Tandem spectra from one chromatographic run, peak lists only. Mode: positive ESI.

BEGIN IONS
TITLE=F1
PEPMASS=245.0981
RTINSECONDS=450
221.148 100
170.944 59
223.757 49
213.149 33
194.137 22
215.087 21
END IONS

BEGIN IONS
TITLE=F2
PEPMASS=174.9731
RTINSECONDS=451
174.971 100
139.997 14
148.047 13
101.059 11
138.964 9
END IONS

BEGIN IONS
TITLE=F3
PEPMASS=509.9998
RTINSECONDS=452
507.501 100
507.550 34
347.839 25
488.813 22
273.886 20
428.854 20
489.520 20
465.876 20
229.917 15
320.893 15
97.095 15
290.897 13
392.816 13
490.844 13
END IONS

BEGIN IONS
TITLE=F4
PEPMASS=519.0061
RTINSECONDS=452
507.497 100
498.495 40
330.984 30
349.046 24
404.481 22
509.487 22
318.894 21
516.524 21
412.832 17
450.806 17
334.003 16
513.044 14
496.105 13
248.999 13
END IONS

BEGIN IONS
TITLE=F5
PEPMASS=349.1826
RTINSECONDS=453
349.182 100
321.385 28
285.857 25
286.354 25
203.107 20
117.078 20
332.324 20
308.905 16
335.735 14
END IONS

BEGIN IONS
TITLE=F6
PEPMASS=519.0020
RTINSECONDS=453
507.495 100
433.946 39
312.846 26
165.942 26
474.809 24
509.472 24
265.274 24
299.941 23
498.484 21
229.917 21
391.926 21
512.011 21
500.006 19
516.477 19
END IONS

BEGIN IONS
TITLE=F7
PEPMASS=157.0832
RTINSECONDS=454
157.085 100
133.977 37
142.986 29
79.883 6
END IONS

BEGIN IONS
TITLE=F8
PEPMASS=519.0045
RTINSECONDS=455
507.500 100
498.483 64
507.992 41
451.501 35
516.506 34
228.918 28
404.491 27
511.017 27
517.414 25
508.028 24
194.907 24
342.896 23
508.501 23
500.803 21
END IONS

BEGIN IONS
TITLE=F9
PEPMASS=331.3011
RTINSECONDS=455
329.187 100
313.286 69
199.112 65
296.924 44
111.082 41
311.201 27
301.162 11
END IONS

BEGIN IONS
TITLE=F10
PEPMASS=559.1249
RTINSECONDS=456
242.029 100
522.805 97
240.923 84
391.368 83
305.240 62
517.989 62
450.824 60
229.917 59
386.863 55
417.083 47
557.380 34
388.870 24
END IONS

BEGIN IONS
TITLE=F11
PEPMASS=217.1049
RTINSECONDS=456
217.104 100
196.124 14
195.134 13
193.121 12
97.993 9
138.920 2
175.022 1
END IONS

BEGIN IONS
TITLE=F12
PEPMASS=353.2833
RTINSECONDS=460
331.300 100
332.896 38
308.907 31
293.267 29
165.162 28
277.857 27
228.878 22
177.015 22
331.266 22
292.900 21
332.870 20
280.867 19
309.829 18
319.111 18
END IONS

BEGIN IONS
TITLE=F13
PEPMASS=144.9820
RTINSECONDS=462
121.971 100
144.979 99
84.961 39
END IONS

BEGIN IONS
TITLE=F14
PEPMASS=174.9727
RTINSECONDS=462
174.971 100
156.968 17
END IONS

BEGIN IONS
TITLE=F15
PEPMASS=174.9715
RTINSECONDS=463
174.971 100
148.088 26
END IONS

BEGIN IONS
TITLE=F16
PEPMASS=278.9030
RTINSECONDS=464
278.901 100
277.207 11
263.229 4
158.918 4
202.775 4
END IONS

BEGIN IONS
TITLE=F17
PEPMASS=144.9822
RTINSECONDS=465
144.980 100
121.969 57
103.958 55
128.019 16
END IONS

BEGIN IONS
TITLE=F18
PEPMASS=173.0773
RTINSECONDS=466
173.079 100
125.968 22
153.966 19
83.953 18
126.051 5
142.884 5
END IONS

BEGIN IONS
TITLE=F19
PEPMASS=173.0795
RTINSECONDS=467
173.081 100
102.946 21
130.039 20
END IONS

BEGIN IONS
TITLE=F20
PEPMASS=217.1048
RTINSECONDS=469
217.105 100
191.096 12
189.168 3
END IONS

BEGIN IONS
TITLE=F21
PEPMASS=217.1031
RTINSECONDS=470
217.105 100
200.930 11
END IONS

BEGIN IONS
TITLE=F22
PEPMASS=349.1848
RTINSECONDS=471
349.186 100
320.905 20
139.120 19
331.315 13
303.878 12
327.878 11
332.014 7
313.278 5
286.900 3
END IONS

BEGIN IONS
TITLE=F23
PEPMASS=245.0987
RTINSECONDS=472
245.101 100
100.974 43
221.149 25
184.885 25
171.979 21
END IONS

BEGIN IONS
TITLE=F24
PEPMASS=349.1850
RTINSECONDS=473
349.183 100
221.128 27
300.878 19
223.144 19
272.888 18
284.866 18
328.889 17
253.284 17
313.292 15
158.918 5
END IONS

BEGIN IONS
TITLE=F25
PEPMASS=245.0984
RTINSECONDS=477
245.099 100
203.139 21
221.151 18
201.129 10
END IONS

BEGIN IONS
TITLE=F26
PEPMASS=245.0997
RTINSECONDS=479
245.097 100
212.148 46
221.153 37
124.081 29
225.090 26
238.920 22
229.103 20
226.881 16
END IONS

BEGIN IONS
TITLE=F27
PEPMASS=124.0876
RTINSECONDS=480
124.088 100
123.094 11
END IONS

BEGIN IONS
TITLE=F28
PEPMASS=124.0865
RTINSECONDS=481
124.087 100
102.646 1
END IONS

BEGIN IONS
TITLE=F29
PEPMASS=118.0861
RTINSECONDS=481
118.088 100
118.348 9
END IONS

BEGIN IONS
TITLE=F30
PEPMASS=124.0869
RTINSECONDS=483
124.087 100
100.031 11
END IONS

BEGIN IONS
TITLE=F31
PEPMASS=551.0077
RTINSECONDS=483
536.986 100
537.514 35
518.982 35
519.514 32
487.787 31
371.213 28
218.939 27
342.828 26
204.955 25
420.816 25
498.475 24
509.987 24
507.874 22
528.493 20
END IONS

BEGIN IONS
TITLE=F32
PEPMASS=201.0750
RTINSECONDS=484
201.072 100
171.973 31
137.969 23
121.093 22
END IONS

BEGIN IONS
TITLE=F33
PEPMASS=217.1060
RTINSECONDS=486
217.103 100
80.947 8
169.955 7
174.969 6
END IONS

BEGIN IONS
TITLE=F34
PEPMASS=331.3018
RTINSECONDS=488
331.304 100
284.825 25
111.121 21
329.190 20
302.818 17
313.288 15
328.041 10
155.149 5
END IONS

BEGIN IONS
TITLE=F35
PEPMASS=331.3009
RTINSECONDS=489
329.189 100
101.043 73
180.917 57
218.869 48
312.828 44
210.088 42
313.297 37
314.819 27
END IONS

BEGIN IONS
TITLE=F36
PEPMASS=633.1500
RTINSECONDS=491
633.156 100
284.828 17
360.851 17
506.749 12
420.865 11
460.799 10
578.719 10
619.091 10
354.673 9
613.742 9
354.138 8
504.742 8
562.859 8
537.769 7
END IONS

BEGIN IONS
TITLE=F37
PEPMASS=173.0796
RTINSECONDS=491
173.077 100
143.972 27
END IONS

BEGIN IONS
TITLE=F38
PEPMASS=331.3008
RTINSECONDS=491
331.304 100
95.016 22
109.043 17
329.233 16
308.892 16
329.196 16
271.243 13
117.068 11
313.298 10
302.818 7
181.125 5
77.013 3
END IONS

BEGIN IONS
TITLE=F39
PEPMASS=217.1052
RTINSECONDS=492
217.104 100
216.124 15
END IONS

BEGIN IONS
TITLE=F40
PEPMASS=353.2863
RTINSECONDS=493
353.283 100
331.300 34
98.097 30
222.057 27
302.253 27
315.843 26
300.880 24
351.198 22
127.093 22
332.323 22
349.311 20
240.915 19
313.291 19
252.837 17
END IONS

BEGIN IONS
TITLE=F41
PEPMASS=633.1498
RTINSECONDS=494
178.118 100
631.171 75
309.275 70
344.836 67
343.844 64
356.900 63
580.721 59
520.777 57
368.035 50
314.285 42
594.786 36
561.759 28
334.365 16
164.804 14
END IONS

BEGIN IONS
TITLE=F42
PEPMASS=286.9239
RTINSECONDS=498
240.929 100
260.178 86
218.923 76
263.892 60
268.947 60
222.908 52
END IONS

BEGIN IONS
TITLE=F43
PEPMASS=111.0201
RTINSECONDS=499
109.021 100
END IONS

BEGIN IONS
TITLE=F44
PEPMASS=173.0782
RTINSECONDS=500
173.080 100
155.949 27
END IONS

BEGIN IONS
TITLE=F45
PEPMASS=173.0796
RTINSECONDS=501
173.080 100
126.090 22
149.964 7
END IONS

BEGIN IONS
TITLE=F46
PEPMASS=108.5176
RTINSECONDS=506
108.516 100
100.510 80
96.013 77
93.056 52
END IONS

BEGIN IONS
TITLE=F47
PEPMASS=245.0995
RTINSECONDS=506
245.098 100
124.087 47
END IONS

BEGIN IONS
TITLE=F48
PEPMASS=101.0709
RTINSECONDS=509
101.070 100
100.114 27
END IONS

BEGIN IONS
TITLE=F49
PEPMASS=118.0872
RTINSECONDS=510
118.086 100
117.962 27
END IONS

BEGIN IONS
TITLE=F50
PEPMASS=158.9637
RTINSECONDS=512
90.977 100
END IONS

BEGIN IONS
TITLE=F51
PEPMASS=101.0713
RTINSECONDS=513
101.070 100
100.118 21
END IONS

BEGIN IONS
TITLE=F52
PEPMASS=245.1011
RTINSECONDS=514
124.087 100
189.114 70
163.090 62
186.893 61
174.101 18
END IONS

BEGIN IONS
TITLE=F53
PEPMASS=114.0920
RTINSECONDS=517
114.094 100
102.361 27
END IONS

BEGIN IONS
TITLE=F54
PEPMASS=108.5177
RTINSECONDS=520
108.079 100
END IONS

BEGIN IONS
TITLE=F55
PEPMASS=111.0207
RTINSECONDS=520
97.006 100
END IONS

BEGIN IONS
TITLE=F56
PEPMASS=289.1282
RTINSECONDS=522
289.127 100
270.844 11
243.120 10
223.905 9
244.847 8
287.154 5
282.900 3
END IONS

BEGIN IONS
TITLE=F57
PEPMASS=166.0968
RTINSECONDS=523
166.100 100
125.082 15
138.103 14
124.089 14
END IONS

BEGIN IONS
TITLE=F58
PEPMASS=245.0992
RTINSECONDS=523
245.102 100
158.970 21
243.297 16
END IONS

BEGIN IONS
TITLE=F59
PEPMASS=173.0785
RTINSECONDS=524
173.079 100
172.981 17
END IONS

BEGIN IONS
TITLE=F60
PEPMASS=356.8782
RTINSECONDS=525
338.871 100
355.279 92
320.863 63
340.886 35
279.999 27
240.919 23
222.916 22
311.183 22
340.269 10
219.945 5
END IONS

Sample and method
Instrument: maXis
Preparation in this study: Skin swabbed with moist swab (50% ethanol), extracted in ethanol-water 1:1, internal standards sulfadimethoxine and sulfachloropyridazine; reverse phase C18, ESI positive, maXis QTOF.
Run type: pooled QC
Method: C18 reverse phase, ESI positive, maXis
Study: Shiseido skin samples
